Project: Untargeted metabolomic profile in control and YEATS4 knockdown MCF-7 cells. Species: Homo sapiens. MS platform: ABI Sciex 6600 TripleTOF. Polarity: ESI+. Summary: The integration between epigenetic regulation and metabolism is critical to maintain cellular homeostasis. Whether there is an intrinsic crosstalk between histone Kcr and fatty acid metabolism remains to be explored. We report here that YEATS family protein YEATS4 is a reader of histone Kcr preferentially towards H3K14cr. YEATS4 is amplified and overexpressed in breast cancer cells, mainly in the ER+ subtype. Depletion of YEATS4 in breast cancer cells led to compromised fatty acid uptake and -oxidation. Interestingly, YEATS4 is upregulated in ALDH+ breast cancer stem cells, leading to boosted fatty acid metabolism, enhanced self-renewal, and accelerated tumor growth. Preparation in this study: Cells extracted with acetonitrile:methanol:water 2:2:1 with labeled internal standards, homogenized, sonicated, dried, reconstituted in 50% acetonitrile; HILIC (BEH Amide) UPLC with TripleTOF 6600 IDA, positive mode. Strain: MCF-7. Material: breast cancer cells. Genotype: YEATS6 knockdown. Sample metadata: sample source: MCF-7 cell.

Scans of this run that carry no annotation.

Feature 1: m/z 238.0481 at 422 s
peaks = [
    (120.9991, 100),
    (102.9867, 84),
    (58.9961, 61),
    (174.0230, 61),
    (70.0631, 45),
    (73.0324, 45),
    (74.0097, 45),
    (74.9910, 45),
    (125.0801, 45),
    (126.0565, 45),
    (132.0156, 45),
    (148.9911, 45),
    (184.0067, 45),
    (58.0672, 30),
    (60.0565, 30),
    (85.0107, 30),
    (86.0062, 30),
    (86.9930, 30)
]

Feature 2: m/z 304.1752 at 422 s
peaks = [
    (84.0455, 100),
    (175.1260, 81),
    (116.0710, 30),
    (70.0678, 24),
    (112.0903, 24),
    (156.0705, 24),
    (60.0576, 18),
    (123.0577, 18),
    (130.0497, 18),
    (172.0745, 18),
    (184.0772, 18),
    (74.0060, 12),
    (83.0615, 12),
    (98.0610, 12),
    (102.0589, 12),
    (113.0730, 12),
    (115.1010, 12),
    (129.0676, 12)
]

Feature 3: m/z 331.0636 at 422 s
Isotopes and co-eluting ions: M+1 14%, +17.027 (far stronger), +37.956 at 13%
peaks = [
    (207.0519, 100),
    (251.0367, 48),
    (98.9901, 43),
    (56.9651, 34),
    (70.0689, 34),
    (128.0080, 34),
    (181.0769, 34),
    (225.0633, 34),
    (269.0579, 34),
    (147.1169, 26),
    (163.0556, 26),
    (286.0636, 26),
    (287.0628, 26),
    (84.0816, 17),
    (97.9970, 17),
    (121.0146, 17),
    (123.0577, 17),
    (124.0152, 17)
]

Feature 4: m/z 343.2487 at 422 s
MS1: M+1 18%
peaks = [
    (72.0831, 100),
    (97.0297, 31),
    (98.0359, 28),
    (70.0654, 12),
    (175.1223, 6),
    (114.0420, 4),
    (255.1550, 4),
    (123.0608, 3),
    (200.9439, 3),
    (246.1288, 3),
    (326.2013, 3),
    (60.0555, 2),
    (71.0665, 2),
    (84.0829, 2),
    (113.0416, 2),
    (129.1075, 2),
    (140.0830, 2),
    (181.0655, 2)
]

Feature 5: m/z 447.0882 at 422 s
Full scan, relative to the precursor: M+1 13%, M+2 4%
peaks = [
    (112.0532, 100),
    (324.0726, 5),
    (97.0297, 4)
]

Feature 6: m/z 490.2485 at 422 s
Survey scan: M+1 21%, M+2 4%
peaks = [
    (490.2447, 100),
    (112.0532, 21),
    (375.2162, 12),
    (273.1281, 5),
    (241.1362, 5),
    (357.1986, 4),
    (264.0537, 4),
    (374.1852, 4),
    (265.0503, 4),
    (74.0605, 4),
    (322.1628, 3),
    (361.0737, 2),
    (455.2061, 2),
    (70.0666, 2),
    (324.0676, 2),
    (428.2071, 2),
    (431.1989, 2),
    (184.0810, 1)
]

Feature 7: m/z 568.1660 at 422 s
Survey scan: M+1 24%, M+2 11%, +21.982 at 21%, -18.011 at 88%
peaks = [
    (177.0375, 100),
    (421.1002, 91),
    (550.1503, 48),
    (231.0545, 25),
    (475.1098, 24),
    (306.0933, 20),
    (243.0496, 17),
    (271.0255, 8),
    (346.0647, 8),
    (245.0629, 7),
    (211.0814, 6),
    (490.2354, 6),
    (235.0278, 5),
    (288.0733, 5),
    (318.0718, 4),
    (136.0407, 4),
    (532.1406, 3),
    (130.0513, 3)
]

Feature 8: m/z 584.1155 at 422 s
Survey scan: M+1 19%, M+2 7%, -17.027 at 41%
peaks = [
    (97.0311, 100),
    (405.0287, 52),
    (421.1002, 14),
    (307.0455, 12),
    (292.9911, 10),
    (274.9800, 9),
    (177.0431, 8),
    (550.1569, 8),
    (227.0728, 5),
    (475.1159, 3),
    (289.0330, 3),
    (306.0810, 3),
    (231.0460, 3),
    (568.2084, 2),
    (209.0628, 2),
    (271.0279, 2),
    (69.0375, 1),
    (211.0793, 1)
]

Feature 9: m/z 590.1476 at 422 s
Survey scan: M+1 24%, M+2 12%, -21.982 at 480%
peaks = [
    (590.1443, 100),
    (572.1347, 26),
    (461.0960, 17),
    (443.0843, 13),
    (428.0064, 13),
    (97.0297, 7),
    (278.0836, 7),
    (427.0010, 6),
    (405.0287, 6),
    (274.9846, 3),
    (296.0977, 3),
    (317.0350, 3),
    (554.1097, 3),
    (573.1201, 3),
    (227.0368, 2),
    (251.0723, 2),
    (307.0480, 2),
    (310.0498, 2)
]

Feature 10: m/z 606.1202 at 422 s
peaks = [
    (606.1229, 100),
    (590.1340, 41),
    (588.1078, 34),
    (403.1980, 19),
    (477.1368, 15),
    (572.1280, 9),
    (427.0126, 7),
    (443.0902, 7),
    (461.1021, 7),
    (570.0927, 7),
    (181.0958, 5),
    (346.0516, 5),
    (443.9870, 5),
    (459.0643, 5),
    (513.0641, 5),
    (544.1116, 5),
    (590.2603, 5),
    (138.0577, 2)
]

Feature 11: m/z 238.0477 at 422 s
peaks = [
    (102.9867, 100),
    (121.0022, 85),
    (126.0597, 26),
    (73.0324, 19),
    (86.9930, 19),
    (133.0024, 19),
    (138.0065, 19),
    (184.0124, 19),
    (41.0433, 13),
    (58.9961, 13),
    (74.0072, 13),
    (74.9934, 13),
    (86.0114, 13),
    (99.0110, 13),
    (105.0060, 13),
    (114.0030, 13),
    (123.0733, 13),
    (132.0156, 13)
]

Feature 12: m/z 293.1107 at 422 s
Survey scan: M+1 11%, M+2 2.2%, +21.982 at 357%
peaks = [
    (132.0705, 100),
    (160.0654, 56),
    (114.0570, 16),
    (86.0622, 15),
    (88.0395, 11),
    (74.0629, 8),
    (102.0589, 5),
    (104.0734, 2),
    (60.0478, 2),
    (56.0502, 1)
]

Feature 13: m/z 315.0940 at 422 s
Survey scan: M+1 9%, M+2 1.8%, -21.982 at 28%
peaks = [
    (315.0936, 100),
    (182.0464, 30),
    (257.0848, 21),
    (132.0689, 4),
    (239.0783, 4),
    (97.0311, 4),
    (70.0642, 3),
    (138.0561, 2),
    (211.0752, 2),
    (72.0795, 2),
    (154.0161, 2),
    (160.0672, 2),
    (271.1019, 1),
    (114.0600, 1),
    (136.0390, 1),
    (137.1099, 1),
    (256.0763, 1),
    (124.0418, 1)
]

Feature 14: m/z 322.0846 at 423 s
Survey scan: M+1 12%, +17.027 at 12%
peaks = [
    (155.0853, 100),
    (181.0674, 86),
    (315.0911, 31),
    (256.1032, 19),
    (109.0770, 17),
    (84.0468, 17),
    (130.0545, 11),
    (156.0898, 10),
    (182.0692, 9),
    (153.0722, 8),
    (257.1096, 8),
    (154.0789, 6),
    (135.0638, 5),
    (185.0375, 5),
    (210.0963, 5),
    (211.0222, 5),
    (82.0655, 3),
    (83.0628, 3)
]

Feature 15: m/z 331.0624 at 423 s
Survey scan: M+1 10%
peaks = [
    (225.0612, 100),
    (207.0458, 91),
    (181.0655, 86),
    (98.9859, 53),
    (251.0501, 53),
    (124.0121, 49),
    (126.0266, 49),
    (128.0048, 39),
    (155.0836, 39),
    (157.1010, 39),
    (269.0487, 39),
    (163.0592, 29),
    (165.0338, 29),
    (56.9662, 19),
    (70.0678, 19),
    (72.9628, 19),
    (100.0078, 19),
    (109.9963, 19)
]

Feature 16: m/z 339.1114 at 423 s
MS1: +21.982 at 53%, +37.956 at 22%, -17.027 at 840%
peaks = [
    (181.0655, 100),
    (155.0853, 67),
    (256.1010, 24),
    (182.0711, 9),
    (131.0485, 6),
    (109.0770, 6),
    (153.0722, 6),
    (154.0771, 5),
    (156.0933, 5),
    (239.1001, 4),
    (257.1096, 4),
    (322.0796, 3),
    (185.0452, 3),
    (113.0372, 3),
    (84.0468, 3),
    (210.0984, 3),
    (85.0405, 2),
    (199.0776, 2)
]

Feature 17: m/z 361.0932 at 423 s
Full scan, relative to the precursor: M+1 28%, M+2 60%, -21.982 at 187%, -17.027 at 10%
peaks = [
    (296.0953, 100),
    (181.0655, 54),
    (167.0476, 38),
    (155.0906, 35),
    (136.0636, 32),
    (278.0836, 31),
    (195.0786, 27),
    (152.0359, 20),
    (251.0701, 20),
    (256.0965, 20),
    (70.0678, 15),
    (123.0577, 15),
    (279.0828, 15),
    (119.0377, 10),
    (127.0399, 10),
    (156.0916, 10),
    (177.0637, 10),
    (185.0414, 10)
]

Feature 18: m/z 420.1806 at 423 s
peaks = [
    (104.1093, 100),
    (258.1224, 91),
    (97.0297, 65),
    (110.0745, 26),
    (129.1027, 26),
    (179.0515, 26),
    (254.9800, 26),
    (296.1025, 26),
    (113.8619, 13),
    (126.0518, 13),
    (130.0529, 13),
    (131.9510, 13),
    (136.0358, 13),
    (146.9448, 13),
    (149.0289, 13),
    (150.0153, 13),
    (153.0896, 13),
    (156.0933, 13)
]

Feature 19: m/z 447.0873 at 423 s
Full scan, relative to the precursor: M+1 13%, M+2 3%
peaks = [
    (112.0546, 100),
    (324.0726, 5),
    (97.0297, 4),
    (220.0421, 2)
]

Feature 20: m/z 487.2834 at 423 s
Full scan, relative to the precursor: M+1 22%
peaks = [
    (487.2838, 100),
    (112.0546, 11),
    (416.2404, 10),
    (470.2547, 5),
    (326.1962, 5),
    (226.1314, 3),
    (129.1075, 2),
    (70.0689, 2),
    (398.2354, 2),
    (212.1465, 1),
    (229.1359, 1),
    (237.1374, 1),
    (324.0701, 1),
    (381.2099, 1),
    (383.2156, 1),
    (452.2395, 1),
    (469.2709, 1),
    (84.0829, 1)
]

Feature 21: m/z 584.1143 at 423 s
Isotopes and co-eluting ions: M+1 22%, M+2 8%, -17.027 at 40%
peaks = [
    (97.0311, 100),
    (405.0230, 67),
    (274.9823, 19),
    (487.2807, 15),
    (307.0381, 13),
    (292.9887, 12),
    (227.0749, 4),
    (177.0020, 3),
    (209.0648, 2),
    (289.0330, 2),
    (113.0357, 2),
    (243.1021, 2),
    (416.2290, 2),
    (41.0388, 1),
    (69.0340, 1),
    (129.1059, 1),
    (178.9594, 1),
    (237.1374, 1)
]

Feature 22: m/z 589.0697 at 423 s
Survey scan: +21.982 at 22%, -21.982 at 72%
peaks = [
    (427.0039, 100),
    (405.0371, 14),
    (97.0325, 10),
    (329.0273, 7),
    (274.9823, 5),
    (314.1538, 5),
    (584.1916, 5),
    (276.1698, 4),
    (292.9935, 4),
    (296.9641, 4),
    (227.0770, 3),
    (249.0544, 3),
    (258.1495, 3),
    (286.1468, 3),
    (314.9714, 3),
    (347.0379, 3),
    (375.2434, 3),
    (384.0028, 3)
]

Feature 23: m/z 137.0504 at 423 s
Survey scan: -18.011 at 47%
peaks = [
    (94.0709, 100),
    (120.0443, 100),
    (110.0407, 50),
    (121.0813, 50),
    (47.9286, 25),
    (65.0440, 25),
    (66.0830, 25),
    (67.0311, 25),
    (68.0290, 25),
    (74.0134, 25),
    (93.0649, 25),
    (108.9070, 25),
    (119.0440, 25),
    (43.0111, 21),
    (44.0048, 21),
    (44.9995, 21),
    (45.9815, 21),
    (52.0017, 21)
]

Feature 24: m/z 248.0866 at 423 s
peaks = [
    (137.0673, 100),
    (84.0496, 74),
    (136.0671, 73),
    (101.0281, 55),
    (97.0340, 44),
    (130.0515, 44),
    (138.0612, 44),
    (57.0342, 33),
    (72.0856, 33),
    (94.0668, 33),
    (98.9874, 33),
    (102.0562, 33),
    (56.0493, 22),
    (70.0655, 22),
    (73.0313, 22),
    (88.0423, 22),
    (115.0454, 22),
    (122.0621, 22)
]

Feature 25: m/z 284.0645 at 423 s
peaks = [
    (126.0599, 100),
    (136.0622, 26),
    (206.0262, 26),
    (84.0444, 13),
    (98.0667, 13),
    (108.0507, 13),
    (110.0761, 13),
    (138.0596, 13),
    (144.0699, 13),
    (168.0629, 13),
    (210.0946, 13),
    (45.0354, 6),
    (56.0535, 6),
    (69.0377, 6),
    (73.0349, 6),
    (76.0218, 6),
    (81.0351, 6),
    (85.0070, 6)
]

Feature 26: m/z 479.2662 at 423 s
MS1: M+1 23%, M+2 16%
peaks = [
    (479.2612, 100),
    (276.1796, 59),
    (259.1512, 12),
    (70.0679, 10),
    (359.2154, 10),
    (364.1733, 7),
    (50.0125, 5),
    (126.0599, 5),
    (168.0611, 5),
    (175.1319, 5),
    (204.0922, 5),
    (232.1542, 5),
    (241.1301, 5),
    (258.1634, 5),
    (307.1421, 5),
    (315.1865, 5),
    (427.1615, 5),
    (144.0666, 2)
]

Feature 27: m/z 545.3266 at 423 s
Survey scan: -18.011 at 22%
peaks = [
    (545.3228, 100),
    (479.2458, 29),
    (276.1726, 22),
    (129.0997, 11),
    (157.1048, 11),
    (527.1251, 11),
    (527.3091, 11),
    (70.0667, 5),
    (72.0808, 5),
    (88.0700, 5),
    (90.0408, 5),
    (98.0626, 5),
    (100.0543, 5),
    (104.0980, 5),
    (123.0579, 5),
    (177.0228, 5),
    (180.0914, 5),
    (185.0876, 5)
]

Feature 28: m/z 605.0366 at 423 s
peaks = [
    (442.9696, 100),
    (229.7579, 24),
    (312.9300, 24),
    (460.9640, 24),
    (545.3228, 24),
    (101.0747, 12),
    (104.0507, 12),
    (107.9821, 12),
    (126.0599, 12),
    (128.0575, 12),
    (135.0085, 12),
    (138.0563, 12),
    (183.9955, 12),
    (188.1632, 12),
    (201.0897, 12),
    (204.0962, 12),
    (242.1416, 12),
    (255.8294, 12)
]

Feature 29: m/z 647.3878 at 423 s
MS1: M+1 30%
peaks = [
    (444.3046, 100),
    (129.1029, 26),
    (329.2344, 26),
    (211.1491, 13),
    (244.1862, 13),
    (324.0630, 13),
    (346.0391, 13),
    (555.9846, 13),
    (43.9294, 7),
    (86.0924, 7),
    (94.0804, 7),
    (155.8882, 7),
    (166.0974, 7),
    (177.0322, 7),
    (186.0774, 7),
    (189.1535, 7),
    (191.7796, 7),
    (240.9250, 7)
]

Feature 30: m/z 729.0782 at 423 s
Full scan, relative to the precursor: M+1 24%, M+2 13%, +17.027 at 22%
peaks = [
    (647.3959, 100),
    (405.0152, 67),
    (97.0299, 50),
    (325.0555, 50),
    (444.3076, 50),
    (213.0177, 33),
    (57.9281, 17),
    (84.9487, 17),
    (145.8364, 17),
    (255.9485, 17),
    (260.7781, 17),
    (274.9734, 17),
    (278.7406, 17),
    (307.0337, 17),
    (310.9468, 17),
    (312.8579, 17),
    (346.0496, 17),
    (351.9673, 17)
]

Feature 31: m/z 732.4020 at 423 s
peaks = [
    (189.0298, 100),
    (389.8114, 100),
    (86.0937, 50),
    (87.0902, 50),
    (97.0133, 50),
    (184.0870, 50),
    (213.0874, 50),
    (220.1988, 50),
    (223.0547, 50),
    (228.8768, 50),
    (234.9657, 50),
    (248.1353, 50),
    (262.2872, 50),
    (308.2958, 50),
    (325.8643, 50),
    (328.1261, 50),
    (329.1222, 50),
    (346.1489, 50)
]

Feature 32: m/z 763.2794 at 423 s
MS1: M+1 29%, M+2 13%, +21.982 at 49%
peaks = [
    (763.2829, 100),
    (688.2268, 15),
    (327.1391, 10),
    (344.1072, 10),
    (131.1034, 5),
    (153.1160, 5),
    (162.1939, 5),
    (169.8550, 5),
    (199.2009, 5),
    (208.8965, 5),
    (245.2063, 5),
    (314.9794, 5),
    (316.1703, 5),
    (331.9123, 5),
    (344.6758, 5),
    (347.1039, 5),
    (351.9700, 5),
    (355.4139, 5)
]

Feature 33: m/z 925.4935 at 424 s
peaks = [
    (763.2712, 100),
    (925.4907, 80),
    (191.0951, 40),
    (586.6782, 40),
    (763.4266, 40),
    (881.4520, 40),
    (916.9512, 40),
    (243.1223, 20),
    (249.0970, 20),
    (299.2236, 20),
    (327.1060, 20),
    (330.1965, 20),
    (354.7756, 20),
    (355.4404, 20),
    (359.0556, 20),
    (369.3408, 20),
    (371.0958, 20),
    (400.0779, 20)
]

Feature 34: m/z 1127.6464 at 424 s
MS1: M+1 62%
peaks = [
    (1127.6565, 100),
    (630.2787, 2),
    (51.9957, 1),
    (83.8654, 1),
    (98.0319, 1),
    (106.9317, 1),
    (159.8523, 1),
    (264.0267, 1),
    (342.1470, 1),
    (371.3449, 1),
    (374.6617, 1),
    (455.9478, 1),
    (485.5891, 1),
    (488.7406, 1),
    (502.1886, 1),
    (538.7593, 1),
    (566.0807, 1),
    (614.0731, 1)
]

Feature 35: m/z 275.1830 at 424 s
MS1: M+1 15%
peaks = [
    (84.0831, 100),
    (129.1045, 42),
    (83.0630, 23),
    (130.0916, 22),
    (147.1206, 20),
    (239.1591, 16),
    (70.0679, 8),
    (128.0829, 8),
    (139.0919, 8),
    (157.1066, 8),
    (222.1342, 8),
    (257.1731, 8),
    (258.1634, 8),
    (53.0283, 4),
    (56.0524, 4),
    (60.9015, 4),
    (87.9566, 4),
    (95.0535, 4)
]

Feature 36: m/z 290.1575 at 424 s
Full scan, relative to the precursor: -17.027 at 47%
peaks = [
    (72.0832, 100),
    (88.0423, 87),
    (175.1226, 69),
    (60.0566, 52),
    (85.0433, 52),
    (130.0916, 52),
    (70.0691, 35),
    (71.0512, 35),
    (113.0717, 35),
    (115.0409, 35),
    (116.0727, 35),
    (128.0352, 35),
    (129.1109, 35),
    (141.0529, 35),
    (153.8298, 35),
    (158.0981, 35),
    (185.1028, 35),
    (215.0594, 35)
]

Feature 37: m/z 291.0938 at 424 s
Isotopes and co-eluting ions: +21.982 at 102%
peaks = [
    (88.0410, 100),
    (116.0379, 11),
    (130.0515, 11),
    (74.0255, 8),
    (70.0303, 6),
    (134.0566, 6),
    (152.0761, 6),
    (43.0203, 4),
    (72.0808, 4),
    (84.0831, 4),
    (110.0746, 4),
    (129.0646, 4),
    (160.9363, 4),
    (175.1170, 4),
    (204.1384, 4),
    (67.0565, 2),
    (73.0806, 2),
    (82.9132, 2)
]

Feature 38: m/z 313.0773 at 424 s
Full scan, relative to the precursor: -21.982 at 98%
peaks = [
    (86.9158, 100),
    (88.0410, 100),
    (91.0545, 100),
    (114.0617, 100),
    (156.0286, 100),
    (207.1331, 100),
    (70.0620, 50),
    (71.0655, 50),
    (96.0467, 50),
    (109.0581, 50),
    (110.1410, 50),
    (112.0965, 50),
    (135.0575, 50),
    (147.9246, 50),
    (164.0588, 50),
    (170.0382, 50),
    (180.0367, 50),
    (180.9184, 50)
]

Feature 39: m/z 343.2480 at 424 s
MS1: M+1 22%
peaks = [
    (72.0820, 100),
    (98.0347, 30),
    (97.0299, 16),
    (175.1245, 9),
    (70.0667, 7),
    (141.1064, 3),
    (116.0742, 2),
    (255.1599, 2),
    (57.0596, 2),
    (60.0599, 2),
    (71.0690, 2),
    (123.0548, 2),
    (158.0981, 2),
    (189.1419, 2),
    (240.2383, 2),
    (244.1796, 2),
    (272.1725, 2),
    (283.1905, 2)
]

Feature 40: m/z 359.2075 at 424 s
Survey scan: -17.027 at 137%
peaks = [
    (244.1752, 100),
    (70.0679, 98),
    (130.0884, 48),
    (72.0832, 32),
    (84.0818, 32),
    (129.1013, 32),
    (147.1206, 32),
    (175.1245, 32),
    (226.1656, 32),
    (245.1733, 32),
    (341.2066, 32),
    (107.9193, 16),
    (112.0876, 16),
    (116.0757, 16),
    (120.8402, 16),
    (123.0626, 16),
    (124.0561, 16),
    (125.0694, 16)
]

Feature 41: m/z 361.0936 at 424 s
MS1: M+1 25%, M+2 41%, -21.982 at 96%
peaks = [
    (296.0934, 100),
    (152.0345, 35),
    (278.0887, 35),
    (167.0478, 28),
    (136.0671, 21),
    (195.0828, 21),
    (251.0750, 21),
    (71.0702, 14),
    (123.0610, 14),
    (177.0752, 14),
    (203.0495, 14),
    (217.0735, 14),
    (219.0929, 14),
    (239.0787, 14),
    (246.1292, 14),
    (279.0739, 14),
    (315.1415, 14),
    (134.0582, 7)
]

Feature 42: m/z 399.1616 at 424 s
peaks = [
    (250.1028, 100),
    (136.0655, 60),
    (97.0340, 41),
    (102.0576, 40),
    (296.0982, 20),
    (70.0655, 13),
    (72.9785, 13),
    (74.0630, 13),
    (100.0768, 13),
    (264.1044, 13),
    (298.1039, 13),
    (302.1528, 13),
    (90.0955, 7),
    (101.0818, 7),
    (117.0453, 7),
    (122.0730, 7),
    (126.0583, 7),
    (129.1045, 7)
]

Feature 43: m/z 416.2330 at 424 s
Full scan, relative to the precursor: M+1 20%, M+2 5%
peaks = [
    (301.2008, 100),
    (204.1404, 36),
    (70.0679, 22),
    (147.1189, 17),
    (129.1061, 11),
    (185.0971, 11),
    (173.0976, 9),
    (84.0843, 7),
    (244.1774, 7),
    (250.1072, 7),
    (255.1465, 7),
    (283.1952, 7),
    (398.2276, 7),
    (399.2070, 7),
    (110.0687, 4),
    (130.0932, 4),
    (155.0873, 4),
    (167.0860, 4)
]

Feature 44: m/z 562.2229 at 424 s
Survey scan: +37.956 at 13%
peaks = [
    (204.0922, 100),
    (126.0583, 60),
    (301.2057, 60),
    (342.1054, 60),
    (168.0629, 40),
    (186.0793, 40),
    (248.0932, 40),
    (359.1355, 40),
    (416.2411, 40),
    (133.0561, 20),
    (136.0589, 20),
    (137.0657, 20),
    (146.0945, 20),
    (147.1035, 20),
    (167.8517, 20),
    (174.7973, 20),
    (202.1973, 20),
    (213.0854, 20)
]

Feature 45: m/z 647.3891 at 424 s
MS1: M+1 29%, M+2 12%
peaks = [
    (444.2957, 100),
    (129.1061, 32),
    (329.2268, 22),
    (346.0417, 14),
    (244.1818, 11),
    (427.0046, 7),
    (528.6621, 7),
    (532.3231, 7),
    (589.7766, 7),
    (629.3159, 7),
    (45.9453, 4),
    (70.0679, 4),
    (143.1252, 4),
    (168.0684, 4),
    (186.0850, 4),
    (201.1057, 4),
    (204.1062, 4),
    (210.2699, 4)
]

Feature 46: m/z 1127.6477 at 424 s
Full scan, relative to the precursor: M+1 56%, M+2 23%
peaks = [
    (1127.6328, 100),
    (647.3781, 12),
    (1124.1481, 4),
    (444.3135, 3),
    (1109.6445, 3),
    (121.0179, 1),
    (129.8305, 1),
    (133.8224, 1),
    (144.0801, 1),
    (148.0648, 1),
    (216.9886, 1),
    (219.9674, 1),
    (243.8569, 1),
    (245.1799, 1),
    (343.8752, 1),
    (348.0786, 1),
    (356.7292, 1),
    (373.7971, 1)
]

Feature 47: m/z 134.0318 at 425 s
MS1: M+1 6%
peaks = [
    (74.0255, 100),
    (43.0203, 25),
    (70.0290, 22),
    (46.0311, 15),
    (88.0436, 9),
    (40.0242, 3),
    (61.0133, 3),
    (62.9016, 3),
    (63.9829, 3),
    (64.9307, 3),
    (78.0086, 3),
    (106.8895, 3),
    (129.8352, 3),
    (41.0406, 3),
    (48.0464, 3),
    (50.0771, 3),
    (52.0331, 3),
    (58.9271, 3)
]

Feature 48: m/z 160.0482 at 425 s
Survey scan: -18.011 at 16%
peaks = [
    (114.0406, 100),
    (100.0768, 50),
    (58.9962, 30),
    (68.0509, 30),
    (74.0279, 30),
    (86.0063, 30),
    (70.0678, 20),
    (71.0003, 20),
    (80.0513, 20),
    (85.0134, 20),
    (88.0251, 20),
    (43.0139, 10),
    (47.9296, 10),
    (55.0562, 10),
    (56.0492, 10),
    (64.9296, 10),
    (79.9030, 10),
    (81.0629, 10)
]

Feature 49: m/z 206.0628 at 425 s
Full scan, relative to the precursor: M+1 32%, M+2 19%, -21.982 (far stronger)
peaks = [
    (111.0069, 100),
    (83.0014, 40),
    (101.0110, 40),
    (150.0739, 40),
    (160.0708, 40),
    (40.9704, 20),
    (41.9313, 20),
    (58.0576, 20),
    (68.0544, 20),
    (72.0796, 20),
    (84.0482, 20),
    (85.8955, 20),
    (86.0063, 20),
    (94.0654, 20),
    (95.0356, 20),
    (96.0508, 20),
    (98.0625, 20),
    (98.9901, 20)
]

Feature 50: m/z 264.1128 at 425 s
peaks = [
    (134.0304, 100),
    (88.0251, 90),
    (136.0441, 71),
    (112.0414, 37),
    (56.0513, 28),
    (59.0620, 28),
    (85.0769, 28),
    (42.0351, 19),
    (76.0254, 19),
    (86.0988, 19),
    (97.0312, 19),
    (111.0573, 19),
    (114.0436, 19),
    (129.0756, 19),
    (131.0647, 19),
    (160.0531, 19),
    (200.1401, 19),
    (43.0175, 9)
]

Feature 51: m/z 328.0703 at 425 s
peaks = [
    (84.0817, 100),
    (70.0690, 37),
    (130.0883, 28),
    (231.1039, 28),
    (57.0713, 18),
    (98.9873, 18),
    (138.0529, 18),
    (196.1775, 18),
    (236.1367, 18),
    (243.0542, 18),
    (292.1332, 18),
    (73.0277, 9),
    (75.0105, 9),
    (99.9643, 9),
    (109.1050, 9),
    (110.0790, 9),
    (112.0652, 9),
    (131.1194, 9)
]

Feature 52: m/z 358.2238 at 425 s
peaks = [
    (123.0578, 100),
    (243.1111, 38),
    (244.1729, 30),
    (341.0973, 30),
    (143.0377, 23),
    (70.0631, 15),
    (84.0817, 15),
    (102.0575, 15),
    (129.1076, 15),
    (147.1154, 15),
    (238.0909, 15),
    (285.1020, 15),
    (313.1113, 15),
    (130.0851, 8),
    (132.8616, 8),
    (135.0558, 8),
    (147.8766, 8),
    (160.8631, 8)
]

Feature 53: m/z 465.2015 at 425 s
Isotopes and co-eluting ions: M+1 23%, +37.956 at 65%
peaks = [
    (245.0873, 100),
    (126.0582, 75),
    (204.0940, 75),
    (243.1024, 75),
    (262.1095, 75),
    (82.1165, 50),
    (107.9572, 50),
    (228.0567, 50),
    (237.1117, 50),
    (244.1816, 50),
    (247.1089, 50),
    (350.1371, 50),
    (358.1132, 50),
    (372.8899, 50),
    (43.9200, 25),
    (125.0315, 25),
    (136.0703, 25),
    (138.0578, 25)
]

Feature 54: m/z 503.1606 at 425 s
peaks = [
    (300.1600, 100),
    (101.0760, 40),
    (126.0582, 40),
    (129.1044, 40),
    (144.0715, 40),
    (203.1094, 40),
    (245.0873, 40),
    (406.1838, 40),
    (44.9835, 20),
    (62.0042, 20),
    (86.0975, 20),
    (89.8941, 20),
    (123.9543, 20),
    (154.0337, 20),
    (213.1283, 20),
    (215.1169, 20),
    (243.0476, 20),
    (246.1290, 20)
]

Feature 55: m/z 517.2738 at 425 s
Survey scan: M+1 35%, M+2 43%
peaks = [
    (314.1790, 100),
    (517.2815, 43),
    (348.0810, 42),
    (136.0654, 18),
    (217.1210, 14),
    (186.0811, 11),
    (60.0446, 7),
    (70.0678, 7),
    (182.1016, 7),
    (195.1258, 7),
    (242.1151, 7),
    (276.1724, 7),
    (336.2557, 7),
    (383.6755, 7),
    (420.1955, 7),
    (138.0578, 4),
    (141.0462, 4),
    (144.0648, 4)
]

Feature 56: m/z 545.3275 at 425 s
peaks = [
    (545.3290, 100),
    (528.2869, 10),
    (120.0843, 7),
    (129.1092, 7),
    (217.1230, 7),
    (314.1865, 7),
    (467.2823, 7),
    (509.0900, 7),
    (517.3103, 7),
    (527.3151, 7),
    (66.9138, 3),
    (136.1129, 3),
    (137.8746, 3),
    (144.9771, 3),
    (157.1170, 3),
    (164.7975, 3),
    (175.0369, 3),
    (180.1006, 3)
]

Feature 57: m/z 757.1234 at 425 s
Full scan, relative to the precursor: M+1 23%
peaks = [
    (757.1252, 100),
    (604.0596, 42),
    (508.0314, 20),
    (348.0889, 17),
    (545.3159, 17),
    (622.0562, 17),
    (136.0637, 14),
    (232.0920, 14),
    (250.1093, 14),
    (410.0393, 14),
    (428.0649, 10),
    (466.8814, 7),
    (506.0725, 7),
    (524.0703, 7),
    (67.0875, 3),
    (97.0284, 3),
    (247.7766, 3),
    (250.2226, 3)
]

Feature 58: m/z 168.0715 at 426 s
peaks = [
    (95.0658, 100),
    (84.9953, 40),
    (45.0354, 20),
    (81.0528, 20),
    (85.9737, 20),
    (97.0506, 20),
    (105.0508, 20),
    (122.0637, 20),
    (124.0937, 20),
    (126.0504, 20),
    (140.1647, 20),
    (150.0602, 20),
    (73.0445, 17),
    (74.0364, 17),
    (78.0037, 17),
    (79.0073, 17),
    (80.1066, 17),
    (112.8760, 17)
]

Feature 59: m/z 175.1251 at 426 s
peaks = [
    (70.0667, 100),
    (60.0566, 12),
    (130.1012, 4),
    (42.0351, 3),
    (71.0489, 3),
    (116.0727, 3),
    (72.0820, 2),
    (84.0830, 2),
    (54.0360, 1),
    (58.9962, 1),
    (68.0510, 1),
    (98.0639, 1),
    (98.9888, 1),
    (101.0182, 1),
    (112.0920, 1),
    (147.0285, 1)
]

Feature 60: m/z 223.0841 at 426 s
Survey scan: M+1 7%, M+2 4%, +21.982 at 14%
peaks = [
    (88.0238, 100),
    (134.0305, 25),
    (56.0503, 3)
]

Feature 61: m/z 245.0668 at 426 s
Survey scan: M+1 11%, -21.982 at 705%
peaks = [
    (88.0252, 100),
    (142.0344, 45),
    (134.0322, 31),
    (184.0794, 22),
    (112.0563, 19),
    (125.0049, 15),
    (156.0110, 15),
    (56.0503, 11),
    (166.0648, 11),
    (43.0176, 8),
    (70.0679, 8),
    (84.0818, 8),
    (86.1054, 8),
    (102.9711, 8),
    (113.0553, 8),
    (114.0466, 8),
    (116.0742, 8),
    (200.0428, 8)
]

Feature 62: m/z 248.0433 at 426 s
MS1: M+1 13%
peaks = [
    (72.0820, 100),
    (97.0285, 57),
    (136.0655, 33),
    (137.0689, 33),
    (69.0353, 13),
    (73.0313, 13),
    (85.0381, 13),
    (94.0668, 13),
    (98.9874, 13),
    (108.0507, 13),
    (112.0563, 13),
    (149.0703, 13),
    (150.0775, 13),
    (212.1018, 13),
    (42.0360, 7),
    (43.0222, 7),
    (44.0515, 7),
    (56.0535, 7)
]

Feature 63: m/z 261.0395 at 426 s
peaks = [
    (70.0667, 100),
    (84.0792, 100),
    (209.0956, 100),
    (72.0808, 67),
    (98.9804, 67),
    (110.0761, 67),
    (136.0622, 67),
    (140.0233, 67),
    (173.9955, 67),
    (40.9569, 33),
    (69.0645, 33),
    (71.0489, 33),
    (72.9449, 33),
    (79.0448, 33),
    (80.9630, 33),
    (82.0656, 33),
    (87.0600, 33),
    (93.0432, 33)
]

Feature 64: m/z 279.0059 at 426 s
peaks = [
    (149.0291, 100),
    (57.0713, 14),
    (201.0518, 14),
    (84.0843, 3),
    (130.0515, 2),
    (145.9620, 2),
    (162.0596, 2),
    (177.9533, 2),
    (121.0302, 2),
    (191.9742, 2),
    (208.0605, 2),
    (41.0388, 1),
    (65.0395, 1),
    (81.0402, 1),
    (86.0650, 1),
    (97.0326, 1),
    (98.9776, 1),
    (117.9257, 1)
]

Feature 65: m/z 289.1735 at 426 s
peaks = [
    (149.0291, 100),
    (70.0667, 51),
    (170.0931, 51),
    (140.0216, 41),
    (85.0420, 31),
    (124.0905, 31),
    (175.1244, 31),
    (196.0773, 31),
    (57.0458, 20),
    (84.0805, 20),
    (112.0280, 20),
    (116.0197, 20),
    (130.0467, 20),
    (150.0723, 20),
    (153.0655, 20),
    (157.0854, 20),
    (186.0352, 20),
    (197.0408, 20)
]

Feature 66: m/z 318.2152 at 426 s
peaks = [
    (84.0483, 100),
    (214.0815, 100),
    (119.0915, 67),
    (130.0868, 67),
    (147.0865, 67),
    (148.0835, 67),
    (168.0665, 67),
    (196.0674, 67),
    (41.0136, 33),
    (46.0683, 33),
    (70.0691, 33),
    (71.0512, 33),
    (72.0880, 33),
    (73.9240, 33),
    (81.0376, 33),
    (100.0585, 33),
    (102.0633, 33),
    (104.1109, 33)
]

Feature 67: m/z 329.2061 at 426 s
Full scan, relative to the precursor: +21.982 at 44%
peaks = [
    (98.9860, 100),
    (116.0757, 34),
    (127.0892, 34),
    (70.0679, 27),
    (197.1118, 20),
    (329.2089, 20),
    (100.9970, 13),
    (115.0891, 13),
    (140.0865, 13),
    (152.0882, 13),
    (155.0908, 13),
    (175.1319, 13),
    (195.0788, 13),
    (209.1159, 13),
    (232.1499, 13),
    (311.0706, 13),
    (311.1921, 13),
    (312.1796, 13)
]

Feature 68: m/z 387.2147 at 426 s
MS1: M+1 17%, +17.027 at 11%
peaks = [
    (254.1731, 100),
    (387.2130, 100),
    (70.0643, 80),
    (272.1794, 80),
    (175.1281, 60),
    (231.1104, 60),
    (370.1704, 60),
    (136.0671, 40),
    (185.1162, 40),
    (194.1241, 40),
    (253.1860, 40),
    (255.1509, 40),
    (369.1976, 40),
    (84.0367, 20),
    (98.0375, 20),
    (110.0643, 20),
    (112.0905, 20),
    (123.0547, 20)
]

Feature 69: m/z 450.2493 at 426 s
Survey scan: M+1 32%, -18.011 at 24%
peaks = [
    (450.2549, 100),
    (331.1190, 45),
    (177.0359, 19),
    (227.1240, 15),
    (190.1036, 12),
    (244.1510, 12),
    (363.2138, 12),
    (432.2362, 12),
    (97.0299, 8),
    (98.0611, 8),
    (136.0737, 8),
    (146.0605, 8),
    (231.0976, 8),
    (272.1817, 8),
    (301.1715, 8),
    (328.1820, 8),
    (345.2056, 8),
    (387.2102, 8)
]

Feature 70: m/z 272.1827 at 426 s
peaks = [
    (70.0679, 100),
    (175.1262, 80),
    (112.0890, 60),
    (75.0301, 40),
    (116.0757, 40),
    (151.0569, 40),
    (153.0724, 40),
    (157.1171, 40),
    (178.9991, 40),
    (255.1576, 40),
    (60.0599, 20),
    (68.0498, 20),
    (72.0868, 20),
    (83.0591, 20),
    (92.8914, 20),
    (98.0542, 20),
    (110.0643, 20),
    (119.0010, 20)
]

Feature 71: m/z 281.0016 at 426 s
peaks = [
    (150.0309, 100),
    (70.0702, 67),
    (136.0654, 67),
    (147.9638, 67),
    (149.0291, 67),
    (179.9480, 67),
    (193.9596, 67),
    (75.0288, 33),
    (95.0877, 33),
    (98.0361, 33),
    (121.0673, 33),
    (130.0483, 33),
    (136.9406, 33),
    (151.0362, 33),
    (155.0820, 33),
    (175.9548, 33),
    (177.1761, 33),
    (179.1063, 33)
]

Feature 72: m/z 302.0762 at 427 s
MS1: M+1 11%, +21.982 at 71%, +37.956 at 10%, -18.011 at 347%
peaks = [
    (126.0599, 100),
    (206.0281, 43),
    (108.0463, 37),
    (168.0720, 37),
    (98.0611, 22),
    (84.0457, 18),
    (138.0579, 16),
    (109.0302, 16),
    (150.0619, 15),
    (248.0400, 7),
    (140.9978, 7),
    (96.0494, 7),
    (144.0699, 6),
    (124.0435, 5),
    (80.0526, 4),
    (81.0389, 4),
    (53.0406, 3),
    (98.9860, 3)
]

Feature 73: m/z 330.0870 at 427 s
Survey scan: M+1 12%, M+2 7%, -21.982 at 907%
peaks = [
    (285.0618, 100),
    (201.0358, 55),
    (126.0567, 55),
    (312.0678, 51),
    (313.0592, 46),
    (279.0761, 37),
    (152.0396, 30),
    (206.0301, 30),
    (84.0457, 22),
    (98.9874, 22),
    (108.0478, 22),
    (237.0360, 22),
    (255.0499, 22),
    (70.0667, 15),
    (81.0351, 15),
    (86.0989, 15),
    (91.0544, 15),
    (98.0639, 15)
]

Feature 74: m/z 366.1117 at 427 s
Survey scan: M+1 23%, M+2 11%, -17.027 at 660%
peaks = [
    (134.0289, 100),
    (174.0270, 87),
    (84.0444, 52),
    (130.0547, 52),
    (146.0299, 52),
    (202.0174, 52),
    (219.0491, 52),
    (116.0242, 35),
    (117.0072, 35),
    (132.0916, 35),
    (137.0508, 35),
    (154.0739, 35),
    (237.0620, 35),
    (282.1767, 35),
    (72.0748, 17),
    (74.0122, 17),
    (76.0451, 17),
    (81.0832, 17)
]
